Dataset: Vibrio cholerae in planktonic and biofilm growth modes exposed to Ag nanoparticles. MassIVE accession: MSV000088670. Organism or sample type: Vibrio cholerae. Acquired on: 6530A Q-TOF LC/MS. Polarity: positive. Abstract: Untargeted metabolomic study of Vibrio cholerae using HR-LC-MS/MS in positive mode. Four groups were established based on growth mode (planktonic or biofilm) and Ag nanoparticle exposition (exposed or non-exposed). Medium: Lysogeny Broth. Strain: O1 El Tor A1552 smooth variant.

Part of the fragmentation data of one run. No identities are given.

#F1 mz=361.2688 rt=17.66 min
56.047(30) / 79.056(13) / 88.114(5) / 106.084(100) / 118.078(25)

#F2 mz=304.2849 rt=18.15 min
70.068(3) / 106.091(3) / 118.084(3) / 197.985(5) / 286.271(18) / 304.287(100)

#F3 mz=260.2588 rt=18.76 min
55.057(9) / 83.086(11) / 97.103(34) / 123.129(7) / 155.103(12) / 242.246(100) / 244.783(8)

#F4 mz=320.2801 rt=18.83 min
55.052(4) / 58.062(7) / 69.069(30) / 74.059(10) / 83.088(36) / 88.071(22) / 90.051(4) / 97.097(19) / 118.082(14) / 122.082(30) / 214.179(14) / 240.221(16) / 271.242(10) / 272.260(14) / 302.254(8) / 320.282(100)

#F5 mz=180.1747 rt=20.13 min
69.067(34) / 77.046(15) / 81.071(12) / 95.086(12) / 107.085(21) / 121.101(26) / 163.152(40) / 180.176(100)

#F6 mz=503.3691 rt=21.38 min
67.051(25) / 106.085(100) / 119.086(17) / 154.119(59) / 172.132(8) / 175.011(7) / 240.124(16)

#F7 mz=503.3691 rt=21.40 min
71.048(29) / 106.086(100) / 154.119(44) / 172.130(16) / 215.132(5) / 227.163(5) / 238.184(9)

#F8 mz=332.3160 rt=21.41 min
55.052(100) / 71.081(84) / 88.073(88) / 106.080(22) / 119.078(71) / 191.028(31) / 314.313(37)

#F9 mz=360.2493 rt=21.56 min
56.046(6) / 58.066(12) / 93.071(11) / 117.064(100) / 132.973(7) / 226.182(16) / 299.219(11)

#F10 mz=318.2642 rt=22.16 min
57.068(9) / 67.053(6) / 71.090(13) / 97.107(38) / 111.113(4) / 141.126(17) / 197.187(100) / 300.291(7)

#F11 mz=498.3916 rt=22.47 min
76.040(100) / 96.078(27) / 123.112(14) / 124.104(12) / 163.146(32) / 180.175(13) / 208.163(19) / 435.986(5) / 480.379(17)

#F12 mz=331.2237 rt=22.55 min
67.058(8) / 71.084(5) / 76.040(100) / 83.083(18) / 95.079(11) / 97.064(6) / 133.062(20) / 163.138(10) / 181.160(4)

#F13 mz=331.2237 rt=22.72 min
55.021(5) / 55.057(6) / 57.067(9) / 76.039(100) / 83.086(7) / 87.057(34) / 115.045(8) / 121.098(8) / 123.118(7) / 125.094(10) / 133.059(17) / 181.159(9)

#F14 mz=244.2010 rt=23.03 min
55.052(6) / 57.071(37) / 67.054(15) / 69.067(17) / 71.104(6) / 79.051(7) / 81.071(6) / 83.084(100) / 85.064(24) / 86.054(5) / 107.089(5) / 109.099(53) / 121.103(22) / 125.094(48) / 180.173(53) / 190.156(6) / 198.191(5) / 208.161(30) / 208.230(6) / 226.174(20)

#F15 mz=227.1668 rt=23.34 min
57.072(62) / 69.066(37) / 71.012(38) / 71.054(100) / 81.064(80) / 85.018(39) / 125.093(17) / 131.031(12) / 135.111(31)

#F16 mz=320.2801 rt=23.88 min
56.047(9) / 58.027(4) / 58.066(15) / 69.069(7) / 71.081(5) / 83.083(11) / 88.075(100) / 118.080(13) / 122.080(4) / 137.039(4) / 258.237(7) / 272.249(10) / 320.277(48)

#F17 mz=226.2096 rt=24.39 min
69.070(64) / 72.042(100) / 81.068(92) / 83.085(95) / 109.102(74) / 114.095(41) / 149.133(70) / 180.175(51)

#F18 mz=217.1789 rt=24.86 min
57.070(31) / 59.047(21) / 69.071(100) / 71.086(8) / 73.066(5) / 83.083(14) / 85.103(7) / 89.057(49) / 111.116(3) / 129.124(9)

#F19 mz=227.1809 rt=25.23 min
55.054(100) / 65.034(25) / 68.064(11) / 73.027(23) / 80.032(5) / 81.062(5) / 95.081(17) / 101.057(18) / 109.097(5) / 135.115(13) / 149.126(13) / 210.180(24)

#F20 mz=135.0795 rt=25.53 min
65.040(19) / 79.055(9) / 91.053(20) / 107.083(100) / 135.077(16)

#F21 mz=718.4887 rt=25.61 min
56.049(4) / 71.084(9) / 74.060(3) / 88.073(13) / 118.085(7) / 122.077(5) / 256.262(53) / 286.275(8) / 304.285(100) / 305.290(4)

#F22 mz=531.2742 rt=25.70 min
69.034(3) / 83.047(11) / 91.049(3) / 95.047(3) / 107.083(4) / 119.084(100) / 129.055(5) / 133.066(13) / 133.097(6) / 157.092(3)

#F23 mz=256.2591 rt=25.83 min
67.050(9) / 69.070(14) / 83.088(9) / 88.074(100) / 105.066(6) / 124.068(25) / 147.114(23)

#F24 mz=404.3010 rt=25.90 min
55.014(15) / 99.039(34) / 101.022(18) / 145.048(100) / 256.266(10) / 260.254(5) / 356.267(21)

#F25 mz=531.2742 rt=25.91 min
69.029(19) / 91.055(6) / 105.065(9) / 119.084(100) / 133.064(24)

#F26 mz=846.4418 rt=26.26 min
69.031(10) / 79.055(3) / 81.032(7) / 107.080(6) / 119.084(100) / 135.078(44) / 281.147(5)

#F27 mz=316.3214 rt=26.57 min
57.071(26) / 67.057(2) / 68.047(4) / 70.061(6) / 71.087(10) / 85.102(8) / 88.073(14) / 99.041(8) / 102.091(3) / 106.087(32) / 270.285(1) / 272.303(3) / 286.266(4) / 298.308(12) / 316.322(100)

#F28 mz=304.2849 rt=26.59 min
56.051(15) / 71.083(39) / 74.060(18) / 86.062(13) / 88.073(34) / 122.086(6) / 123.119(13) / 256.263(100) / 258.116(4) / 304.283(60)

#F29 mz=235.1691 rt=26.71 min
57.070(57) / 71.087(3) / 163.068(2) / 179.108(52) / 235.172(100)

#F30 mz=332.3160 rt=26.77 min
57.071(78) / 58.064(63) / 68.054(5) / 71.084(58) / 74.059(75) / 85.098(29) / 86.055(12) / 87.071(27) / 88.074(40) / 104.066(18) / 122.078(73) / 125.904(7) / 284.295(100)

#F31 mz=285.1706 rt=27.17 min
75.024(12) / 109.098(4) / 118.994(17) / 121.013(100) / 155.064(3)

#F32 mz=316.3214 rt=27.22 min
70.070(6) / 71.082(4) / 88.072(6) / 106.085(24) / 155.064(4) / 254.280(14) / 255.233(5) / 298.307(13) / 316.324(100)

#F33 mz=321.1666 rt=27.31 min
56.890(7) / 57.069(100) / 72.044(36) / 100.074(69) / 203.089(4)

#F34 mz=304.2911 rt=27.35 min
56.052(18) / 57.070(49) / 58.066(26) / 65.036(40) / 74.061(45) / 88.073(17) / 91.052(89) / 103.058(13) / 104.073(5) / 118.088(10) / 122.083(17) / 212.235(40) / 217.192(10) / 256.261(62) / 286.269(17) / 304.289(100)

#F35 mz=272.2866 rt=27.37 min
57.069(44) / 58.067(39) / 62.062(16) / 69.067(72) / 71.081(64) / 72.046(71) / 85.100(61) / 100.082(18) / 152.141(20) / 163.141(34) / 184.211(10) / 208.196(39) / 244.259(64) / 254.245(100)

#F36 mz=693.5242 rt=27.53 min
57.068(18) / 67.055(5) / 71.084(53) / 81.071(5) / 83.084(100) / 85.097(30) / 95.083(33) / 97.102(11) / 110.102(6) / 123.119(8) / 155.010(8) / 257.768(4)

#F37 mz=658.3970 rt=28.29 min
57.068(12) / 69.033(14) / 77.036(6) / 81.035(5) / 85.026(4) / 99.041(8) / 101.053(8) / 112.041(8) / 119.084(100) / 129.051(11) / 133.066(6) / 135.081(70) / 244.260(11) / 561.401(3)

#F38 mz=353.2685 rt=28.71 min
95.084(22) / 121.073(5) / 133.099(7) / 137.130(12) / 222.976(5) / 287.013(100) / 335.302(6)

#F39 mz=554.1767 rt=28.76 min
73.047(100) / 207.033(77) / 221.080(3) / 223.065(32) / 265.023(8) / 266.998(88) / 268.974(3) / 281.053(61) / 355.070(22)

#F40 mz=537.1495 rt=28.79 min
55.051(6) / 58.022(6) / 69.070(5) / 71.084(4) / 73.046(100) / 83.083(3) / 121.098(3) / 147.063(4) / 149.043(6) / 207.035(49) / 223.063(16) / 250.967(4) / 256.264(27) / 265.019(12) / 266.999(80) / 281.052(49) / 341.022(4) / 355.072(12)

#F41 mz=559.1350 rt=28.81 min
73.053(7) / 74.052(18) / 149.060(12) / 209.032(10) / 223.062(14) / 227.107(6) / 239.772(100) / 272.985(4) / 559.132(12)

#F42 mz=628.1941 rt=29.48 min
73.048(100) / 147.067(7) / 149.047(7) / 207.030(46) / 223.060(6) / 250.975(6) / 265.014(11) / 266.997(84) / 281.049(48) / 324.990(5) / 341.014(15) / 355.072(27)

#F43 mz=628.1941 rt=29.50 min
73.047(100) / 147.064(24) / 207.031(45) / 208.027(7) / 221.086(3) / 223.066(20) / 248.990(5) / 266.999(69) / 281.049(42) / 339.021(4) / 341.018(15) / 355.069(15)

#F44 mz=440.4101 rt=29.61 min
55.051(6) / 62.061(50) / 69.069(5) / 84.079(9) / 85.066(28) / 95.081(3) / 97.103(3) / 102.089(19) / 123.115(4) / 283.264(100) / 284.261(5) / 300.281(17) / 326.309(4) / 340.317(95) / 340.712(4) / 350.310(7)

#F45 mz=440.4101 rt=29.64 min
57.065(6) / 62.060(18) / 81.067(16) / 84.084(4) / 85.064(12) / 102.090(51) / 123.120(6) / 283.260(100) / 300.290(10) / 340.321(86) / 422.411(9) / 440.406(18)

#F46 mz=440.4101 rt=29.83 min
57.070(16) / 62.061(18) / 84.082(8) / 85.055(12) / 85.102(8) / 102.091(10) / 125.096(7) / 128.100(4) / 283.259(100) / 340.319(41)

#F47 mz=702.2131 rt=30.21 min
73.048(100) / 74.880(9) / 147.067(7) / 207.028(8) / 250.967(13) / 266.997(82) / 281.052(44) / 281.825(5) / 282.045(5) / 324.976(18) / 338.835(6) / 341.033(7) / 341.905(4) / 355.073(15) / 356.106(5) / 402.286(4)
